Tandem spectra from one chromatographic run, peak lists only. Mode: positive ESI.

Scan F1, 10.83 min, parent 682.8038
    431.282 : 0.077
    433.281 : 0.069
    438.292 : 0.068
    447.296 : 0.082
    460.305 : 0.068
    489.325 : 0.067
    505.338 : 0.071
    665.447 : 0.066
    679.464 : 0.073
    682.805 : 1.000

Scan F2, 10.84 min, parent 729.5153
    117.096 : 1.000
    157.127 : 0.558
    175.137 : 0.861
    447.296 : 0.733
    475.311 : 0.557
    563.379 : 0.612
    621.422 : 0.534
    679.464 : 0.610
    726.160 : 0.661
    726.497 : 0.970

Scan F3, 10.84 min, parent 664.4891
    380.250 : 0.544
    389.255 : 0.807
    409.271 : 0.725
    438.293 : 0.768
    447.297 : 1.000
    467.313 : 0.745
    496.333 : 0.627
    505.337 : 0.823
    563.380 : 0.828
    621.422 : 0.885

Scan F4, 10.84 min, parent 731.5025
    117.095 : 0.071
    389.255 : 0.061
    438.293 : 0.064
    446.289 : 0.078
    447.295 : 0.076
    475.310 : 0.077
    504.330 : 0.064
    505.337 : 0.066
    563.378 : 0.060
    731.503 : 1.000

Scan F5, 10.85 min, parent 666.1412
    117.096 : 0.541
    389.254 : 0.685
    409.270 : 0.539
    438.291 : 0.619
    447.296 : 1.000
    467.313 : 0.564
    496.332 : 0.458
    505.337 : 0.877
    563.379 : 0.778
    621.421 : 0.856

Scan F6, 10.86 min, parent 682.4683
    117.096 : 0.049
    431.283 : 0.050
    447.297 : 0.056
    460.304 : 0.047
    505.337 : 0.049
    607.404 : 0.040
    621.421 : 0.042
    665.446 : 0.044
    679.463 : 0.049
    682.469 : 1.000

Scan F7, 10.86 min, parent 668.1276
    389.254 : 0.100
    409.270 : 0.115
    438.291 : 0.117
    447.296 : 0.147
    467.312 : 0.117
    496.333 : 0.092
    505.336 : 0.105
    563.379 : 0.100
    621.420 : 0.120
    668.128 : 1.000

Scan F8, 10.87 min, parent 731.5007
    117.096 : 0.069
    417.268 : 0.058
    438.292 : 0.057
    446.289 : 0.066
    447.295 : 0.076
    475.309 : 0.064
    504.331 : 0.064
    505.337 : 0.078
    679.460 : 0.059
    731.503 : 1.000

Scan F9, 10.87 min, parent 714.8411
    117.096 : 0.718
    175.137 : 0.596
    419.265 : 0.545
    447.295 : 0.581
    621.421 : 0.538
    679.461 : 0.527
    709.472 : 0.583
    711.486 : 0.943
    711.820 : 1.000
    712.154 : 0.663

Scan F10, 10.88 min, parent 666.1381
    117.095 : 0.510
    389.252 : 0.725
    409.269 : 0.527
    438.289 : 0.593
    447.293 : 1.000
    467.310 : 0.582
    496.330 : 0.497
    505.334 : 0.815
    563.377 : 0.804
    621.418 : 0.875

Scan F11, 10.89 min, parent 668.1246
    389.252 : 0.102
    409.268 : 0.111
    438.289 : 0.115
    447.294 : 0.137
    467.310 : 0.108
    496.331 : 0.086
    505.335 : 0.115
    563.376 : 0.103
    621.419 : 0.122
    668.125 : 1.000

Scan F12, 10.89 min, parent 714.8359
    117.095 : 1.000
    175.137 : 0.812
    447.294 : 0.828
    453.295 : 0.705
    505.335 : 0.709
    563.376 : 0.744
    621.418 : 0.768
    679.461 : 0.749
    709.471 : 0.737
    711.818 : 0.958

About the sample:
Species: Mus musculus
Mass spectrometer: impact
Health: Chagas disease (infected)
Treatment: Trypanosoma cruzi infection (CL+Luc)
Time: day 90 post-infection
Method: LC-MS C18 positive ESI, maXis Impact
Infection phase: post
Material: feces
Extract: 50% methanol
Latitude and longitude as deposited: 32.84 N, 117.26 W
Repository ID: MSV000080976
